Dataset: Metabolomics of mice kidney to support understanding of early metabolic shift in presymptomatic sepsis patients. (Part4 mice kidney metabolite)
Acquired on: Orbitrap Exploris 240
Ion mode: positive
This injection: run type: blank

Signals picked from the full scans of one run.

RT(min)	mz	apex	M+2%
4.02	373.218	3.4e4	-
4.02	260.100	3.2e4	-
4.03	97.162	4.7e5	-
4.03	477.391	2.2e5	-
4.03	383.247	1.4e5	-
4.03	164.147	1.0e5	-
4.03	382.239	9.7e4	-
4.03	531.815	9.2e4	-
4.03	134.961	8.5e4	-
4.03	476.385	7.9e4	-
4.03	813.625	7.5e4	-
4.03	812.618	5.5e4	-
4.03	483.172	5.1e4	-
4.03	96.163	5.1e4	-
4.03	487.945	4.9e4	-
4.03	578.323	4.7e4	-
4.03	283.093	4.4e4	-
4.03	259.092	4.3e4	-
4.03	531.313	4.2e4	-
4.03	617.542	3.9e4	-
4.03	336.235	3.8e4	-
4.03	673.475	3.4e4	-
4.04	241.083	1.0e5	-
4.04	96.162	6.7e4	-
4.06	119.959	1.8e5	-
4.06	244.090	6.8e4	-
4.06	75.969	6.5e4	-
4.07	140.152	3.1e5	-
4.07	88.076	1.8e5	-
4.07	94.147	1.6e5	-
4.08	139.146	3.7e4	-
4.12	252.144	9.0e4	-
4.13	181.951	3.3e4	-
4.14	74.096	2.0e5	-
4.16	69.045	5.6e5	-
4.16	79.956	9.0e4	-
4.16	480.836	4.2e4	-
4.16	81.954	4.0e4	-
4.16	180.967	3.2e4	-
4.17	163.940	9.4e4	-
4.17	94.065	5.6e4	-
4.17	467.801	5.5e4	-
4.17	96.982	4.4e4	-
4.18	462.825	9.6e4	22
4.18	265.889	4.4e4	-
4.19	74.096	3.1e5	-
4.19	132.102	2.4e5	-
4.19	162.956	2.3e5	-
4.19	88.076	2.2e5	-
4.19	86.096	1.9e5	-
4.19	484.828	1.1e5	-
4.19	485.811	6.2e4	-
4.19	488.822	4.2e4	-
4.19	482.834	3.4e4	-
4.20	119.959	1.4e5	-
4.20	470.812	7.3e4	-
4.20	363.790	6.5e4	-
4.22	148.977	1.7e5	-
4.22	198.209	5.5e4	-
4.23	178.123	3.5e4	-
4.24	103.050	9.2e4	-
4.25	254.139	1.2e5	-
4.25	125.032	3.3e4	-
4.26	74.096	3.9e5	-
4.26	118.966	1.6e5	-
4.28	114.066	1.0e5	-
4.28	400.801	4.4e4	-
4.29	137.046	1.2e5	-
4.29	88.968	4.9e4	-
4.29	324.053	3.6e4	-
4.30	74.096	3.3e5	-
4.30	279.055	3.8e4	-
4.30	294.920	3.4e4	-
4.32	295.892	5.9e4	-
4.32	184.118	4.8e4	-
4.32	101.107	3.2e4	-
4.34	181.026	2.9e5	-
4.34	114.091	2.1e5	-
4.34	83.060	8.6e4	-
4.34	198.052	3.9e4	-
4.34	190.077	3.7e4	-
4.35	119.070	7.0e4	-
4.35	294.908	4.4e4	-
4.35	124.039	3.6e4	-
4.36	119.959	1.6e5	-
4.36	93.055	5.1e4	-
4.37	152.107	4.7e5	-
4.37	146.118	4.2e5	-
4.37	140.047	1.0e5	-
4.37	75.044	9.5e4	-
4.37	431.819	7.2e4	-
4.37	122.037	6.7e4	-
4.37	246.862	6.1e4	-
4.37	93.045	4.9e4	-
4.38	189.073	5.3e5	-
4.38	102.972	3.4e4	-
4.41	165.055	2.5e5	-
4.41	123.044	3.9e4	-
4.42	182.081	5.5e5	-
4.42	136.076	1.2e5	-
4.42	150.091	3.9e4	-
4.43	287.135	9.2e4	-
4.43	231.097	3.5e4	-
4.44	74.096	2.7e5	-
4.45	239.248	2.2e5	-
4.50	114.066	1.0e5	-
4.51	88.076	2.8e5	-
4.51	84.044	2.1e5	-
4.51	203.178	1.7e5	-
4.51	102.091	1.7e5	-
4.51	126.055	4.8e4	-
4.51	246.187	4.7e4	-
4.51	206.121	3.9e4	-
4.51	192.972	3.9e4	-
4.52	173.165	1.4e5	-
4.54	511.200	6.7e4	-
4.54	513.678	5.2e4	-
4.54	130.050	4.6e4	-
4.55	117.055	2.1e5	-
4.55	157.047	4.0e4	-
4.56	102.128	8.6e4	-
4.56	135.065	3.3e4	-
4.58	74.096	2.8e5	-
4.60	268.154	4.2e4	-
4.60	228.232	3.3e4	-
4.61	154.123	2.2e5	-
4.61	118.123	2.0e5	-
4.61	172.146	1.3e5	-
4.61	96.081	1.1e5	-
4.61	112.050	1.1e5	-
4.61	172.170	9.5e4	-
4.61	114.066	9.5e4	-
4.61	201.087	9.2e4	-
4.61	113.107	6.0e4	-
4.61	90.055	5.6e4	-
4.61	422.804	3.6e4	-
4.61	109.076	3.4e4	-
4.62	241.128	3.5e4	-
4.64	266.139	4.3e4	-
4.65	86.060	1.7e5	-
4.65	208.154	6.1e4	-
4.67	196.181	4.7e5	-
4.67	210.112	2.0e5	10
4.67	96.044	1.8e5	-
4.67	136.062	1.2e5	-
4.68	114.066	8.6e4	-
4.68	124.097	3.5e4	-
4.71	287.183	3.3e4	-
4.73	252.123	1.8e5	-
4.73	250.144	1.7e5	-
4.73	300.290	3.2e4	-
4.74	89.071	6.9e4	-
4.75	159.013	9.9e4	-
4.75	135.044	5.6e4	-
4.76	123.092	1.1e5	-
4.77	114.066	1.0e5	-
4.79	264.123	3.8e4	-
4.81	170.081	5.0e4	-
4.81	192.087	4.1e4	-
4.82	236.128	3.2e5	-
4.82	177.076	8.4e4	-
4.85	156.138	3.8e5	-
4.85	185.092	4.9e4	-
4.87	212.206	7.8e4	-
4.88	162.103	4.3e4	-
4.89	172.133	1.5e5	-
4.89	217.068	1.1e5	-
4.91	160.108	3.7e4	-
4.93	168.102	3.4e4	-
4.94	238.144	3.1e5	-
4.94	225.233	2.1e5	-
4.94	178.123	1.2e5	-
4.94	124.076	6.8e4	-
4.94	81.070	4.0e4	-
4.94	135.102	3.9e4	-
4.94	181.107	3.5e4	-
4.96	464.723	5.3e4	-
4.98	98.060	4.1e4	-
5.01	246.206	1.8e5	-
5.04	199.128	6.2e4	-
5.04	282.170	5.3e4	-
5.05	114.066	1.0e5	-
5.05	274.201	9.1e4	-
5.05	87.044	5.7e4	-
5.07	73.028	4.8e4	-
5.08	224.122	1.2e5	-
5.10	95.085	3.6e4	-
5.10	160.990	3.3e4	-
5.11	199.180	2.6e5	-
5.11	246.206	1.5e5	-
5.13	111.055	5.9e4	-
5.14	187.144	3.0e5	-
5.15	173.078	2.0e5	-
5.15	133.086	1.7e5	-
5.15	168.123	1.5e5	-
5.15	198.185	4.0e4	-
5.16	246.103	5.0e4	-
5.16	281.912	4.8e4	-
5.17	83.049	3.6e4	-
5.18	236.128	2.8e5	-
5.18	149.961	9.2e4	-
5.18	187.155	4.8e4	-
5.18	103.979	4.5e4	-
5.20	99.044	3.3e5	-
5.20	485.359	2.7e5	-
5.20	71.049	5.5e4	-
5.21	254.161	1.4e5	-
5.23	163.123	1.0e5	-
5.23	115.075	6.6e4	-
5.23	149.972	3.4e4	-
5.24	125.071	3.4e4	-
5.26	264.160	4.9e4	-
5.26	261.073	3.6e4	-
5.27	431.778	3.2e4	-
5.28	165.031	2.4e5	-
5.28	282.114	8.1e4	-
5.28	173.029	3.6e4	-
5.29	245.100	4.5e5	-
5.29	131.070	1.1e5	-
5.29	240.144	1.0e5	-
5.29	152.057	9.6e4	-
5.29	149.081	7.7e4	-
5.30	184.060	3.3e4	-
5.32	236.072	3.8e4	-
5.32	199.169	3.2e4	-
5.33	302.196	2.1e5	-
5.33	122.096	1.0e5	-
5.33	517.778	3.2e4	-
5.34	122.974	3.2e4	-
5.35	278.889	5.0e4	-
5.35	148.973	3.6e4	-
5.35	175.096	3.4e4	-
5.36	181.987	4.1e4	-
5.38	250.144	2.9e5	-
5.38	220.146	1.2e5	-
5.38	115.037	5.0e4	-
5.39	276.108	1.6e5	-
5.39	224.123	6.4e4	-
5.39	314.850	6.1e4	-
5.39	290.233	3.2e4	-
5.40	69.045	5.5e5	-
5.40	220.108	3.9e5	-
5.40	176.118	1.8e5	-
5.40	247.115	3.9e4	-
5.41	268.104	3.6e5	-
5.41	154.123	4.0e4	-
5.42	144.065	1.9e5	-
5.42	132.138	4.4e4	-
5.44	88.112	3.7e4	-
5.45	119.060	8.3e4	-
5.46	144.138	2.9e5	-
5.46	282.170	4.5e4	-
5.47	138.128	9.6e4	-
5.47	261.123	5.7e4	-
5.47	248.901	5.0e4	-
5.47	183.102	3.7e4	-
5.47	83.085	3.4e4	-
5.49	252.109	3.2e5	-
5.49	239.149	2.4e5	-
5.49	256.175	1.8e5	-
5.49	142.086	3.6e4	-
5.51	291.064	1.7e5	-
5.51	441.974	7.4e4	-
5.51	305.080	6.5e4	-
5.51	391.013	5.7e4	-
5.51	405.005	4.5e4	-
5.51	677.335	4.4e4	-
5.51	71.085	4.4e4	-
5.51	103.075	3.4e4	-
5.52	823.344	5.8e5	-
5.52	175.134	5.1e5	-
5.52	138.093	5.0e5	-
5.52	558.342	4.7e5	-
5.52	812.353	4.3e5	-
5.52	600.771	4.2e5	-
5.52	611.762	4.2e5	-
5.52	801.362	3.8e5	-
5.52	687.334	3.6e5	-
5.52	973.485	3.5e5	-
5.52	479.763	3.4e5	-
5.52	628.233	3.3e5	-
5.52	109.092	3.3e5	-
5.52	595.288	2.9e5	-
5.52	698.324	2.9e5	-
5.52	679.349	2.8e5	-
5.52	623.256	2.7e5	-
5.52	804.367	2.6e5	-
5.52	446.182	2.3e5	-
5.52	113.087	2.2e5	-
5.52	792.875	2.2e5	-
5.52	423.167	2.1e5	-
5.52	773.396	1.9e5	-
5.52	611.262	1.9e5	-
5.52	136.080	1.8e5	-
5.52	745.428	1.7e5	-
5.52	906.899	1.7e5	-
5.52	697.823	1.6e5	-
5.52	898.914	1.5e5	-
5.52	108.086	1.5e5	-
5.52	129.128	1.5e5	-
5.52	800.358	1.5e5	-
5.52	110.098	1.5e5	-
5.52	674.240	1.5e5	-
5.52	437.162	1.4e5	-
5.52	315.064	1.3e5	-
5.52	447.189	1.3e5	-
5.52	385.213	1.3e5	-
5.52	627.732	1.3e5	-
5.52	258.089	1.2e5	-
5.52	155.097	1.2e5	-
5.52	273.055	1.2e5	-
5.52	926.382	1.1e5	-
5.52	212.092	1.1e5	-
5.52	218.100	8.7e4	-
5.52	272.066	8.4e4	-
5.52	112.081	8.1e4	-
5.52	98.099	7.2e4	-
5.52	230.183	7.0e4	-
5.52	868.343	6.9e4	-
5.52	122.009	6.2e4	-
5.52	420.319	4.8e4	-
5.53	400.178	2.5e5	-
5.53	195.112	2.3e5	-
5.53	823.849	2.3e5	-
5.53	172.124	2.0e5	-
5.53	179.064	1.3e5	-
5.53	216.085	5.8e4	-
5.53	264.032	4.4e4	-
5.54	225.196	1.3e5	-
5.54	296.043	1.3e5	-
5.54	391.997	8.2e4	-
5.54	519.916	5.2e4	-
5.54	406.012	4.8e4	-
5.55	100.076	2.1e5	-
5.55	265.080	1.3e5	-
5.55	135.101	4.8e4	-
5.56	120.081	4.1e5	-
5.56	209.102	3.3e5	-
5.56	171.169	1.6e5	-
5.56	119.959	1.5e5	-
5.56	163.096	9.1e4	-
5.56	231.084	7.8e4	-
5.56	178.122	6.2e4	-
5.56	127.050	6.0e4	-
5.56	191.091	5.2e4	-
5.56	268.104	4.1e4	-
5.57	208.133	2.6e5	-
5.57	184.170	1.9e5	-
5.57	247.115	7.0e4	-
5.57	239.248	4.1e4	-
5.59	384.772	5.7e5	-
5.60	221.170	3.1e5	-
5.60	203.223	3.2e4	-
5.61	300.217	4.3e5	-
5.61	241.155	5.9e4	-
5.61	318.792	3.9e4	-
5.61	149.972	3.8e4	-
5.62	222.149	2.2e5	-
5.62	136.112	8.2e4	-
5.62	381.801	3.4e4	-
5.63	264.159	1.4e5	-
5.63	467.348	1.3e5	-
5.63	114.066	1.1e5	-
5.63	234.178	1.1e5	-
5.63	193.138	7.7e4	-
5.63	431.819	4.7e4	-
5.64	100.112	1.0e5	-
5.64	128.143	5.5e4	-
5.65	263.889	1.3e5	-
5.65	180.102	9.3e4	-
5.65	224.123	5.3e4	-
5.67	217.105	3.7e5	-
5.67	212.149	8.4e4	-
5.67	484.828	4.9e4	-
5.67	233.079	4.0e4	-
5.68	177.112	3.4e5	-
5.68	127.075	8.0e4	-
5.68	281.899	4.5e4	-
5.68	83.049	3.2e4	-
5.69	241.215	2.2e5	-
5.71	318.191	9.6e4	-
5.74	179.091	6.4e4	-
5.74	173.029	3.4e4	-
5.75	300.202	3.7e5	-
5.75	283.175	1.8e5	-
5.75	264.188	1.5e5	-
5.75	768.538	6.6e4	-
5.75	73.028	5.1e4	-
5.75	149.081	3.7e4	-
5.77	664.786	1.2e5	-
5.78	220.133	4.8e4	-
5.78	464.723	4.7e4	-
5.78	79.956	4.6e4	-
5.80	269.160	4.7e5	-
5.80	265.196	9.3e4	-
5.80	513.354	5.4e4	-
5.80	286.186	4.9e4	-
5.80	291.142	4.3e4	-
5.80	173.165	3.7e4	-
5.81	220.146	1.0e5	-
